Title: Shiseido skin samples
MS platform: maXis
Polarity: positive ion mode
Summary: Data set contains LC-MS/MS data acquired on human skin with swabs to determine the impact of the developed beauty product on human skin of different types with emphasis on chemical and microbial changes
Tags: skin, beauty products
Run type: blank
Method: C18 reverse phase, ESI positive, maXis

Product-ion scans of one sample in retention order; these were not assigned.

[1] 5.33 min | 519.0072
mass/charge,Relative intensity
498.496,100
507.499,58
453.953,27
269.924,26
461.791,22
463.799,21
442.486,19
438.852,18
446.836,18
479.450,18

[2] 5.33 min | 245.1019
mass/charge,Relative intensity
245.101,100
164.896,13
228.932,10
230.874,7

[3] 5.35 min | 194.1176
mass/charge,Relative intensity
176.986,100
136.050,35
107.050,34
157.945,32
167.068,31
179.085,31
174.973,27
170.984,25
175.973,25
175.994,12

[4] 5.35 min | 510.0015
mass/charge,Relative intensity
507.502,100
508.007,74
499.141,57
498.487,42
454.936,40
453.456,33
465.142,31
339.939,30
435.843,30
451.504,30

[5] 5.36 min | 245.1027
mass/charge,Relative intensity
245.100,100
151.978,16
185.133,15
239.820,8
158.124,3

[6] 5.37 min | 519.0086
mass/charge,Relative intensity
498.495,100
507.500,73
508.012,45
473.808,27
415.803,25
433.933,25
489.887,23
512.517,22
498.683,21
314.851,21

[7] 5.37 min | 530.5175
mass/charge,Relative intensity
507.499,100
498.502,64
386.472,43
414.473,43
492.816,40
232.932,37
451.480,37
389.845,34
194.908,32
395.482,32

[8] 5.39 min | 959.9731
mass/charge,Relative intensity
959.968,100
755.940,14
828.655,14
726.337,11
479.847,10
300.853,10
856.653,9
725.406,8
573.224,8
771.152,7

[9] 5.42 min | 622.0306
mass/charge,Relative intensity
622.029,100
389.844,23
463.344,22
422.211,20
535.283,19
479.800,18
536.761,18
478.745,18
556.758,17
450.305,16

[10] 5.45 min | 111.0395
mass/charge,Relative intensity
99.531,100
98.513,76
90.526,44
87.004,34
88.023,33
96.005,26
108.535,18
88.524,8
90.660,8

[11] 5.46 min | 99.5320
mass/charge,Relative intensity
88.024,100
80.993,55
99.530,38
92.775,22
81.833,9

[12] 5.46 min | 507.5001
mass/charge,Relative intensity
507.500,100
498.493,59
471.803,25
351.363,25
498.993,24
324.103,21
408.871,21
433.278,20
418.871,19
90.979,17

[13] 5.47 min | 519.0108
mass/charge,Relative intensity
507.497,100
498.989,35
509.996,32
508.007,28
506.952,27
517.188,25
259.876,24
498.594,22
401.868,21
444.329,21

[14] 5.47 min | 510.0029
mass/charge,Relative intensity
507.503,100
498.491,37
395.488,32
470.472,20
239.120,19
443.358,18
227.925,18
424.483,17
377.891,16
245.033,16

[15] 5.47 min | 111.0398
mass/charge,Relative intensity
88.022,100
96.012,43
79.029,39
99.014,37
87.002,32
77.999,29
109.038,24
99.948,20

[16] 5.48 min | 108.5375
mass/charge,Relative intensity
98.512,100
90.528,29
99.530,29
88.508,28
107.019,18
99.592,9

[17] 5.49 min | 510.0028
mass/charge,Relative intensity
507.506,100
501.407,40
499.077,38
506.818,37
201.145,34
427.502,33
507.996,32
498.497,32
395.477,31
397.872,31

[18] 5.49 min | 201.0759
mass/charge,Relative intensity
201.074,100
180.016,16
177.977,10
161.038,7
172.138,6

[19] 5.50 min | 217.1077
mass/charge,Relative intensity
217.104,100
169.942,25
188.975,22
201.042,3

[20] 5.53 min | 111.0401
mass/charge,Relative intensity
79.019,100
88.024,88
99.017,59
91.029,51
98.030,50
97.033,40
100.010,35
74.974,31
92.943,26

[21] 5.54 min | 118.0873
mass/charge,Relative intensity
118.086,100
116.930,12

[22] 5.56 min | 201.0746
mass/charge,Relative intensity
201.074,100
141.070,25
84.965,23
197.094,22

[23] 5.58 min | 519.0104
mass/charge,Relative intensity
507.511,100
498.491,74
329.880,35
362.935,34
457.151,24
233.188,23
425.824,22
448.761,22
136.920,21
504.527,20

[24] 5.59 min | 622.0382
mass/charge,Relative intensity
289.948,100
311.945,86
516.795,85
359.872,79
333.344,73
576.079,71
405.876,67
471.333,65
540.864,64
569.823,64

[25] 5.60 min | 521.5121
mass/charge,Relative intensity
498.491,100
507.501,79
498.987,58
507.998,31
353.835,23
480.980,23
401.314,22
488.369,21
452.942,21
254.896,21

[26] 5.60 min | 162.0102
mass/charge,Relative intensity
162.010,100
143.999,44
153.054,29
116.973,18
119.087,18
145.023,17
84.959,11

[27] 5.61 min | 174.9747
mass/charge,Relative intensity
156.958,100
138.950,69

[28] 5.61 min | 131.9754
mass/charge,Relative intensity
131.975,100
112.982,28
113.040,22

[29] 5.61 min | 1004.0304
mass/charge,Relative intensity
944.000,100
525.789,41
939.068,32
816.092,30
944.996,28
758.621,23
508.007,23
688.595,22
945.046,22
941.107,22

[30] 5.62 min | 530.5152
mass/charge,Relative intensity
498.510,100
499.003,65
507.493,61
442.697,54
326.811,47
387.908,46
505.434,45
467.823,43
440.883,42
507.824,41

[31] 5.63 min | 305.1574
mass/charge,Relative intensity
212.917,100
302.048,87
286.135,78
288.972,71
235.928,65
170.049,63
296.867,63
274.283,44

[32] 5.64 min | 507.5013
mass/charge,Relative intensity
507.504,100
395.484,24
453.945,23
242.993,22
324.947,22
229.922,19
458.143,19
459.835,17
498.444,17
501.873,17

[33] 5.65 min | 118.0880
mass/charge,Relative intensity
118.086,100
100.029,17

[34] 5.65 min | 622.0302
mass/charge,Relative intensity
622.032,100
315.336,31
431.855,28
459.329,27
246.905,26
381.015,26
387.933,25
494.905,23
477.986,23
599.573,22

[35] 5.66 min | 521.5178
mass/charge,Relative intensity
507.506,100
507.997,44
424.487,23
321.930,23
486.791,23
455.206,23
333.360,22
396.113,21
340.869,21
498.513,21

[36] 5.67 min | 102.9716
mass/charge,Relative intensity
84.959,100
97.031,36
88.024,33
92.040,33

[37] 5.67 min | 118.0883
mass/charge,Relative intensity
118.087,100
118.041,11
118.058,10
118.470,4
118.290,3

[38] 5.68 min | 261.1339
mass/charge,Relative intensity
261.132,100
184.103,16
215.880,15
187.910,14

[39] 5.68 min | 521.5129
mass/charge,Relative intensity
507.499,100
498.505,64
508.495,40
322.152,34
509.516,33
348.862,30
313.835,28
510.506,27
253.917,26
339.946,26

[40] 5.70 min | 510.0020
mass/charge,Relative intensity
507.502,100
498.512,56
487.496,31
507.981,30
451.500,30
454.932,29
321.934,26
278.901,25
365.853,25
278.844,24

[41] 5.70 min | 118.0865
mass/charge,Relative intensity
118.087,100
101.025,17

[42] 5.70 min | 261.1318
mass/charge,Relative intensity
261.131,100
193.947,19
239.938,16
184.939,14
243.231,9
211.956,9
203.914,8
225.055,4
183.086,2

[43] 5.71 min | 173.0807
mass/charge,Relative intensity
173.078,100
131.927,40
106.951,26
156.929,20
151.978,12
149.944,5

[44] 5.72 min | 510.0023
mass/charge,Relative intensity
507.501,100
508.005,75
498.484,48
477.241,35
463.461,33
395.477,33
498.988,31
363.861,29
375.871,29
449.045,28

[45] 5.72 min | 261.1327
mass/charge,Relative intensity
261.132,100
249.938,22
131.969,17
151.014,16
243.949,13
233.225,12
229.917,10

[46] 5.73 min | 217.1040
mass/charge,Relative intensity
217.108,100
149.107,23
199.991,20
212.058,14
174.967,6

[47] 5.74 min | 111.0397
mass/charge,Relative intensity
97.029,100
88.023,60
99.090,10
96.011,7
92.965,5

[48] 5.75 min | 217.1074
mass/charge,Relative intensity
217.105,100
141.022,13
214.094,9
195.399,6

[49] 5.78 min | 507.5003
mass/charge,Relative intensity
507.501,100
498.497,67
451.492,32
442.674,26
451.217,22
499.534,18
227.007,16
313.371,15
370.989,13
418.823,13

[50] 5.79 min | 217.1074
mass/charge,Relative intensity
217.105,100
157.033,8
131.009,7
173.081,7
200.927,4

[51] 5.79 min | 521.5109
mass/charge,Relative intensity
507.504,100
508.001,71
498.496,49
480.510,43
509.031,40
170.979,38
451.491,38
500.486,35
506.822,35
411.943,32

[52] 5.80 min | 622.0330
mass/charge,Relative intensity
622.036,100
535.763,31
611.901,22
541.025,22
393.972,21
508.842,19
563.729,18
515.812,18
559.090,18
558.026,17

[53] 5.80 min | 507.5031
mass/charge,Relative intensity
507.501,100
498.490,53
498.991,36
368.865,31
505.352,29
306.339,25
234.939,23
322.997,22
390.363,22
426.780,21

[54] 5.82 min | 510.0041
mass/charge,Relative intensity
498.494,100
508.009,46
177.990,35
377.901,33
475.796,31
346.925,28
504.018,24
491.841,23
389.888,22
475.503,21

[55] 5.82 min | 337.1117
mass/charge,Relative intensity
337.109,100
173.176,18
312.944,12
262.027,11

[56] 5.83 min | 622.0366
mass/charge,Relative intensity
622.036,100
359.873,24
429.336,24
464.820,24
559.798,23
285.856,23
440.365,22
244.901,21
482.988,21
435.304,20

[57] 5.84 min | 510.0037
mass/charge,Relative intensity
507.494,100
498.497,35
508.024,28
435.790,25
507.584,21
317.037,19
436.455,19
399.324,19
190.960,18
452.478,18

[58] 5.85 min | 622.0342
mass/charge,Relative intensity
622.032,100
534.200,32
354.824,25
359.876,23
247.931,23
254.875,21
489.322,21
392.806,21
372.839,21
297.964,19

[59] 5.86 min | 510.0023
mass/charge,Relative intensity
507.498,100
498.494,75
500.422,20
302.922,20
480.460,19
490.013,18
471.406,16
431.989,16
255.916,16
428.850,16

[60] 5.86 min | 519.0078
mass/charge,Relative intensity
498.495,100
517.001,54
397.867,49
297.818,46
371.371,42
509.474,35
175.999,34
508.017,34
508.838,32
432.484,31

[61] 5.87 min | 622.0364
mass/charge,Relative intensity
622.029,100
254.931,21
430.349,18
444.950,17
517.311,17
398.847,17
256.911,15
475.058,15
455.505,14
413.975,14

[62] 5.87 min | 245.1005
mass/charge,Relative intensity
245.097,100
223.442,26
99.615,4

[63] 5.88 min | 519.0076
mass/charge,Relative intensity
507.492,100
498.492,59
168.980,36
389.402,32
470.854,29
312.913,29
474.846,29
451.487,28
519.002,27
447.953,27

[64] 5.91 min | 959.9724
mass/charge,Relative intensity
959.979,100
499.314,23
922.158,21
653.218,18
658.007,17
807.631,15
738.211,15
555.037,15
921.972,14
352.784,14

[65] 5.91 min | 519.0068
mass/charge,Relative intensity
507.505,100
194.904,37
263.880,37
332.020,33
447.851,30
516.492,30
368.875,30
247.966,29
336.883,28
519.006,26

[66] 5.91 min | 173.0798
mass/charge,Relative intensity
173.079,100
76.929,8

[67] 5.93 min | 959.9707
mass/charge,Relative intensity
959.965,100
749.039,16
782.141,15
685.590,14
744.701,13
603.759,12
693.746,12
659.180,11
921.990,10
684.706,9

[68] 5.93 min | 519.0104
mass/charge,Relative intensity
507.508,100
498.495,83
508.014,26
229.917,25
508.502,24
511.116,20
386.974,19
341.846,18
509.996,18
480.986,17

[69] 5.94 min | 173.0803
mass/charge,Relative intensity
173.078,100
124.975,30

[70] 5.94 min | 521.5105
mass/charge,Relative intensity
507.499,100
498.491,41
395.488,37
508.004,32
478.815,28
518.998,28
322.897,27
248.927,27
516.502,27
311.919,25

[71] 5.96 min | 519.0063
mass/charge,Relative intensity
507.504,100
498.498,43
516.493,40
464.143,25
442.836,25
340.971,23
424.462,22
302.058,21
337.884,19
268.927,18

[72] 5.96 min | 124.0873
mass/charge,Relative intensity
124.089,100
97.075,16
101.225,4

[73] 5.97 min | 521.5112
mass/charge,Relative intensity
498.494,100
507.515,44
507.998,43
368.871,41
519.502,33
451.524,28
435.315,27
283.902,26
499.001,25
426.831,25

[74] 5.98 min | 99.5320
mass/charge,Relative intensity
88.022,100
97.030,22
79.020,15
97.005,11
91.022,4

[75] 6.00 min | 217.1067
mass/charge,Relative intensity
217.105,100
174.964,15
175.787,5
174.927,3

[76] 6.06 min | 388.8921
mass/charge,Relative intensity
388.897,100
370.887,85
368.872,52
352.876,47
316.853,45
314.869,30
339.397,27
294.915,27
290.896,26
387.304,26

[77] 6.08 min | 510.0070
mass/charge,Relative intensity
507.500,100
498.495,83
508.012,58
460.855,27
429.334,24
453.943,23
321.934,22
452.825,22
435.102,22
350.833,21

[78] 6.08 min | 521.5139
mass/charge,Relative intensity
507.508,100
498.498,66
317.943,46
333.818,43
460.241,43
480.970,35
405.838,34
472.300,34
247.906,33
321.924,32

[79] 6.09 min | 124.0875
mass/charge,Relative intensity
124.088,100
97.029,23

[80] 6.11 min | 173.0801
mass/charge,Relative intensity
173.078,100
131.930,34
136.981,30
167.948,4

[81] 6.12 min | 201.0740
mass/charge,Relative intensity
201.073,100
179.587,32
130.943,18
145.831,5

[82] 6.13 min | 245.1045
mass/charge,Relative intensity
212.144,100
187.099,81
238.910,44
233.942,22

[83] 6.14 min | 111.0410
mass/charge,Relative intensity
74.976,100
97.032,71
87.004,68
100.032,67
91.025,61
88.025,56
107.025,34

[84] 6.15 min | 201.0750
mass/charge,Relative intensity
201.077,100
97.993,31
159.031,24
193.948,24
164.963,20

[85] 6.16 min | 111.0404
mass/charge,Relative intensity
97.028,100
77.998,36
79.018,33
88.020,29
91.028,28
99.009,22
87.946,20
102.000,7

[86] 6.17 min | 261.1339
mass/charge,Relative intensity
261.133,100
145.100,16
137.130,15
203.915,6
204.143,4

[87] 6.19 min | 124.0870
mass/charge,Relative intensity
124.088,100
115.044,29

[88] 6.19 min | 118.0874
mass/charge,Relative intensity
118.087,100
107.022,31

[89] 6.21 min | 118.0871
mass/charge,Relative intensity
118.088,100
97.991,8

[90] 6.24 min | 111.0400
mass/charge,Relative intensity
100.035,100
88.023,83
109.042,53
82.020,52
79.017,42
97.029,20

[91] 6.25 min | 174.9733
mass/charge,Relative intensity
174.974,100
116.935,20

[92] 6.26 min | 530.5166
mass/charge,Relative intensity
498.494,100
507.495,32
294.368,32
344.790,26
491.812,24
476.461,21
259.928,19
494.799,17
345.233,16
498.997,16

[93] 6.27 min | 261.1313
mass/charge,Relative intensity
261.127,100
160.105,15
204.960,12
243.155,11
249.936,9
240.941,9
228.217,4

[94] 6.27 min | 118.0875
mass/charge,Relative intensity
118.086,100
99.954,16
82.015,13

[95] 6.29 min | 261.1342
mass/charge,Relative intensity
261.130,100
177.899,11
211.949,9
253.074,7
227.067,6
172.113,5
224.934,4
116.000,2

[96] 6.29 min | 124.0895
mass/charge,Relative intensity
124.089,100
124.043,34
124.204,2

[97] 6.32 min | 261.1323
mass/charge,Relative intensity
261.131,100
233.160,25
233.081,24
259.157,18
231.931,18
226.938,18

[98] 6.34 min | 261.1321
mass/charge,Relative intensity
230.932,100
232.087,87
208.976,57
107.973,51
226.090,49
237.946,47
139.087,37

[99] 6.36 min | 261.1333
mass/charge,Relative intensity
261.131,100
225.900,17
146.059,12
246.041,11
215.959,10
238.949,4

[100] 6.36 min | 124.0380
mass/charge,Relative intensity
106.962,100
124.042,66

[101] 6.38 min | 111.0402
mass/charge,Relative intensity
88.023,100
105.014,78
97.033,73
79.019,68
100.033,65
82.022,55
91.022,54
99.012,54
91.989,36
109.088,13

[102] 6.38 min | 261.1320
mass/charge,Relative intensity
261.131,100
242.935,11
183.091,10
202.955,10
236.955,10
251.926,10
256.788,6
188.902,5
224.904,5
221.934,5

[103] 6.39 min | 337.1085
mass/charge,Relative intensity
288.873,100
244.873,90
272.896,79
177.116,44

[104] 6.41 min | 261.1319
mass/charge,Relative intensity
195.911,100
152.052,82
191.948,73
214.960,52

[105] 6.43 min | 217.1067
mass/charge,Relative intensity
217.105,100
192.962,31
146.070,24
199.963,15

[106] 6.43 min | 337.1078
mass/charge,Relative intensity
337.106,100
206.082,44
299.905,40
251.118,33
139.037,22
270.930,12
284.885,9
284.815,4

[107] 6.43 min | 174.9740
mass/charge,Relative intensity
174.972,100
119.960,26
125.971,24

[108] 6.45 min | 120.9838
mass/charge,Relative intensity
102.971,100
120.981,68
84.960,43
88.024,23

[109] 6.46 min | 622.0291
mass/charge,Relative intensity
622.025,100
390.984,22
344.367,20
382.801,16
414.856,16
434.783,16
248.889,16
486.825,16
596.435,15
549.849,14

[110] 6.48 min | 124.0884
mass/charge,Relative intensity
124.086,100
124.036,35
123.090,17

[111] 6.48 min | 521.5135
mass/charge,Relative intensity
507.494,100
498.496,49
245.013,39
169.025,35
372.804,33
470.815,33
428.845,32
294.824,31
383.470,30
502.833,30

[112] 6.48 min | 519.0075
mass/charge,Relative intensity
498.489,100
507.495,29
342.910,23
428.863,22
499.009,20
436.290,19
511.043,18
258.962,17
351.365,17
466.324,16

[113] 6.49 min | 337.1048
mass/charge,Relative intensity
337.102,100
328.386,33
169.200,32
309.888,32
323.232,24
288.920,21
308.164,17
308.924,17
335.232,14

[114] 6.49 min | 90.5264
mass/charge,Relative intensity
88.022,100

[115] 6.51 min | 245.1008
mass/charge,Relative intensity
245.097,100
160.106,52
221.149,33
236.875,21
202.094,19

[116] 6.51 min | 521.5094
mass/charge,Relative intensity
507.508,100
498.492,67
516.495,43
508.006,34
429.957,27
501.381,25
435.863,24
166.025,23
251.953,23
355.285,20

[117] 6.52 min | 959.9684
mass/charge,Relative intensity
959.965,100
829.601,18
757.678,13
670.696,13
772.715,12
483.740,12
842.831,11
694.989,11
335.824,9
752.174,9

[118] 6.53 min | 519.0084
mass/charge,Relative intensity
507.501,100
498.492,45
508.005,20
498.998,11
519.012,11
516.506,9
451.490,9
440.830,5
499.498,5
502.798,4
